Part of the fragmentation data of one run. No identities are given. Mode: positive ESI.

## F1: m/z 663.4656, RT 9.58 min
Product m/z,intensity
153.0495,4
393.3034,10
394.3030,4
661.4194,4
661.5359,100
663.4657,95

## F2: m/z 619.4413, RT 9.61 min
Product m/z,intensity
205.0882,2
255.1192,3
413.9786,2
437.2419,2
477.9861,3
540.0085,5
617.4281,4
619.4387,100

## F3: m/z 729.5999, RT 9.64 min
Product m/z,intensity
345.2720,2
407.3135,28
408.3166,7
409.3169,1
421.2894,1
421.3291,6
585.4942,2
661.5427,3
685.4349,2
687.5505,2
729.5977,100

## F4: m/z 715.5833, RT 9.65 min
Product m/z,intensity
197.0765,4
209.0747,4
253.1082,3
340.1839,3
341.1566,3
379.2812,17
380.2810,3
435.3439,24
436.3472,7
447.3393,4
571.4694,14
572.4709,7
573.4842,3
713.3499,3
715.5834,100

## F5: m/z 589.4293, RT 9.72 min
Product m/z,intensity
181.0824,4
237.1062,6
587.3963,6
587.4976,9
589.4284,100

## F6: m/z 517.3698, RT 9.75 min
Product m/z,intensity
197.0774,4
255.1225,5
515.3514,10
517.3693,100

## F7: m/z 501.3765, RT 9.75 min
Product m/z,intensity
181.0835,3
197.0762,3
235.1264,4
253.1071,5
295.1462,4
501.3732,100

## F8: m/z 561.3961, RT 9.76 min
Product m/z,intensity
181.0881,3
195.1003,3
559.3703,8
559.4343,5
561.3964,100

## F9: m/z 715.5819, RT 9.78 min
Product m/z,intensity
193.0859,2
197.0762,3
237.1015,2
295.1155,2
421.3283,12
447.3408,6
449.3590,10
450.3665,5
571.4666,25
572.4745,9
573.4809,6
574.4824,2
715.5838,100

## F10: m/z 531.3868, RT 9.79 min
Product m/z,intensity
237.1087,2
529.3715,6
529.4172,2
531.3868,100

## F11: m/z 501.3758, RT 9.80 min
Product m/z,intensity
181.0851,6
197.0805,8
237.1092,3
499.3656,4
501.3754,100

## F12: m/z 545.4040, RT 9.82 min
Product m/z,intensity
255.1361,3
543.3734,3
545.4033,100

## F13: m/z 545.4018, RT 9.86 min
Product m/z,intensity
255.1219,6
543.4153,3
545.4020,100

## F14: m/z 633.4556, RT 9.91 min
Product m/z,intensity
197.0784,11
209.0838,5
277.1694,5
631.4764,5
633.4551,100

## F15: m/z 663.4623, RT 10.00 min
Product m/z,intensity
267.1211,4
327.1443,4
327.2288,4
349.1979,4
661.4259,5
661.5681,21
663.4639,100

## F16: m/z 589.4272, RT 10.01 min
Product m/z,intensity
193.0824,4
197.0804,4
209.0718,4
237.1176,4
587.4210,5
587.4625,6
589.4283,100

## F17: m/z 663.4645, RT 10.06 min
Product m/z,intensity
209.0824,5
495.2673,5
661.3498,6
661.4238,7
661.5001,6
661.5773,11
663.4668,100

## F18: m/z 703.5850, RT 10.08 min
Product m/z,intensity
421.3265,7
703.5862,100

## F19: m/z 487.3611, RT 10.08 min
Product m/z,intensity
485.3425,3
487.3608,100

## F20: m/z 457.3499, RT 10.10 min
Product m/z,intensity
209.0793,5
255.1189,5
291.1565,4
457.3504,100

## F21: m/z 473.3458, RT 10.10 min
Product m/z,intensity
197.0788,4
471.2811,4
471.3331,5
473.3457,100

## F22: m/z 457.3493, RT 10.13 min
Product m/z,intensity
209.0729,3
457.3498,100

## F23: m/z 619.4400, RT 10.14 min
Product m/z,intensity
310.3116,4
313.1599,4
319.1820,3
324.3260,3
328.3177,5
351.1756,3
421.8130,5
477.9774,6
540.0070,13
617.3209,3
617.4139,4
619.4385,100

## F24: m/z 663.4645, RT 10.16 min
Product m/z,intensity
235.1374,5
389.1942,7
661.5292,7
661.5764,7
663.4626,100

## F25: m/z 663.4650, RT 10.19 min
Product m/z,intensity
236.1363,5
323.1439,8
661.4548,7
661.5885,5
663.4628,100

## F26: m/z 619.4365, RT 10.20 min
Product m/z,intensity
253.1052,3
329.1548,5
393.9606,2
455.9871,4
475.9933,2
477.9799,3
540.0052,8
617.4380,3
619.4401,100

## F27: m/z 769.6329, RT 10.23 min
Product m/z,intensity
303.2274,3
345.2769,5
447.3450,18
448.3498,8
625.5173,13
626.5229,6
727.5944,2
766.5052,2
767.5272,2
767.7205,2
769.6306,100

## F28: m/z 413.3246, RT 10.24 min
Product m/z,intensity
413.2185,5
413.3249,100

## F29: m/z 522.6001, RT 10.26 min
Product m/z,intensity
221.1149,8
291.1565,6
293.1309,6
295.1514,7
519.3702,7
522.5975,100

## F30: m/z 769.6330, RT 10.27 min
Product m/z,intensity
209.0781,3
303.2309,3
329.1573,2
345.2802,4
409.1878,2
447.3463,32
448.3460,7
625.5219,19
626.5181,9
627.5265,1
728.6097,2
766.5527,2
767.7352,2
769.6342,100

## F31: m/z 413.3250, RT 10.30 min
Product m/z,intensity
193.0830,5
223.0926,5
411.2003,6
413.3243,100

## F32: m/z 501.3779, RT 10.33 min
Product m/z,intensity
181.0816,4
197.0767,4
255.1155,5
311.1504,3
339.1467,3
501.3761,100

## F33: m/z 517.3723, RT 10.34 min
Product m/z,intensity
181.0841,3
209.0798,3
515.3023,3
515.3497,6
515.3967,4
515.4410,4
517.3719,100

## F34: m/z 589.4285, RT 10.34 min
Product m/z,intensity
163.0751,3
183.0646,3
283.1151,3
329.1559,4
335.1861,4
589.4279,100

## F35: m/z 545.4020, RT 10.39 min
Product m/z,intensity
195.1003,3
251.1307,3
543.3862,4
545.4040,100

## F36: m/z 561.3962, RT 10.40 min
Product m/z,intensity
181.0856,4
559.3860,12
561.3983,100

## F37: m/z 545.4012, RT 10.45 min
Product m/z,intensity
195.1001,3
543.4335,5
545.3992,100

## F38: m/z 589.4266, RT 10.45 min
Product m/z,intensity
587.3306,6
589.4269,100

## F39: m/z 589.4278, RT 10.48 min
Product m/z,intensity
195.1006,5
209.0758,4
211.0966,5
307.1521,4
587.3700,5
587.4620,5
589.4276,100

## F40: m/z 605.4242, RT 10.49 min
Product m/z,intensity
603.4047,13
605.4236,100

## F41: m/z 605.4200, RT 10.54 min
Product m/z,intensity
237.1073,6
251.0882,5
603.4094,15
605.4243,100

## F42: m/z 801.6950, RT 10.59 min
Product m/z,intensity
197.0801,4
223.0921,4
251.1289,4
799.5631,4
801.6956,100

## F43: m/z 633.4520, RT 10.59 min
Product m/z,intensity
181.0871,8
197.0756,5
237.1115,5
329.1600,10
349.1646,5
633.4531,100

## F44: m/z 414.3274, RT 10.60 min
Product m/z,intensity
207.0992,19
414.3253,100

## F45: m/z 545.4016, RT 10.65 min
Product m/z,intensity
263.1227,5
543.2781,4
543.3903,6
545.4016,100

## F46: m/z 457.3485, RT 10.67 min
Product m/z,intensity
195.0986,5
197.0797,4
209.0762,3
457.3496,100

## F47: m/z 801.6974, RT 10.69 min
Product m/z,intensity
153.0528,3
295.1475,3
441.2014,4
477.3894,6
801.6927,100

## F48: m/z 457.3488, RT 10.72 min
Product m/z,intensity
181.0833,5
223.0947,4
253.0992,4
457.3481,100

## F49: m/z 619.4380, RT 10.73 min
Product m/z,intensity
219.0969,3
289.1419,3
329.1562,3
393.9690,3
477.9915,4
540.0024,9
558.0220,3
617.3240,3
617.4183,4
617.5607,3
619.4397,100

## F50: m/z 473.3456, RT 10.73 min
Product m/z,intensity
471.3308,12
473.3454,100

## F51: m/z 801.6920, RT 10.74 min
Product m/z,intensity
477.3945,5
801.6923,100

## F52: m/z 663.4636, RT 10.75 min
Product m/z,intensity
342.3359,7
661.4550,7
663.4658,100

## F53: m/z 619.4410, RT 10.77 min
Product m/z,intensity
181.0860,3
195.1017,3
235.1293,3
293.1436,4
475.9974,5
540.0017,10
617.4328,4
619.4386,100

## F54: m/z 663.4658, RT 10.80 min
Product m/z,intensity
195.1007,5
661.4496,11
663.4643,100

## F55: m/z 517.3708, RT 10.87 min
Product m/z,intensity
181.0809,4
193.0832,4
223.0911,3
335.1889,4
515.3429,6
517.3712,100

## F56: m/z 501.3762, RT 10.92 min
Product m/z,intensity
163.0722,4
181.0810,4
237.1090,5
371.2554,3
499.3738,4
501.3756,100

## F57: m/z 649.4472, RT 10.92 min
Product m/z,intensity
195.0972,5
647.4338,7
649.4486,100

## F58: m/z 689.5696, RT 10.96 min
Product m/z,intensity
195.1002,1
207.1368,2
237.1064,1
253.1391,1
329.1485,1
385.1948,1
505.4183,5
506.4290,1
689.5690,100

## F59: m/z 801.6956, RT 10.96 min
Product m/z,intensity
181.0836,1
347.2969,2
379.3158,1
383.1997,1
477.3899,5
478.3946,1
799.4227,1
799.7660,1
801.6938,100

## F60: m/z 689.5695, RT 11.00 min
Product m/z,intensity
207.1349,1
379.3257,1
505.4232,6
506.4315,2
686.4374,1
687.4303,1
689.5695,100

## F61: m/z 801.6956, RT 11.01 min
Product m/z,intensity
181.0816,1
197.0784,1
329.1594,1
455.2206,1
477.3915,4
478.3923,2
801.6935,100

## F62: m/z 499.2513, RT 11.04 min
Product m/z,intensity
181.0824,46
195.0985,59
197.0819,46
209.0791,70
211.0971,52
221.1136,79
223.0962,66
235.1306,96
237.1127,100
239.0853,48
253.1058,57
255.1227,55
265.1415,46
295.1526,71
353.1945,45
497.2485,56
497.2755,60
497.3120,73

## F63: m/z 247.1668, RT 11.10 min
Product m/z,intensity
148.0877,100
149.0916,6
150.0869,4
165.1145,37
167.9945,36
189.1145,5

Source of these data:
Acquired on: maXis
Preparation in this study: Chemically synthesized acyl ester mixtures; LC-MS/MS on Bruker maXis HD Q-ToF, Kinetex polar C18 column, water/acetonitrile with 0.1% formic acid gradient, positive mode.
Study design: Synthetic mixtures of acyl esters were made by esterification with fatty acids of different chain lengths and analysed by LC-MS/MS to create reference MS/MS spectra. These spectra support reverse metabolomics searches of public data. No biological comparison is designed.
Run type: standard
Material: synthetic acyl ester mixture with fatty acid C8:0
Method: LC-MS/MS, maXis Q-ToF, positive mode
Study: Synthetic mixtures of acyl esters
Keywords: acyl esters, lipid
Repository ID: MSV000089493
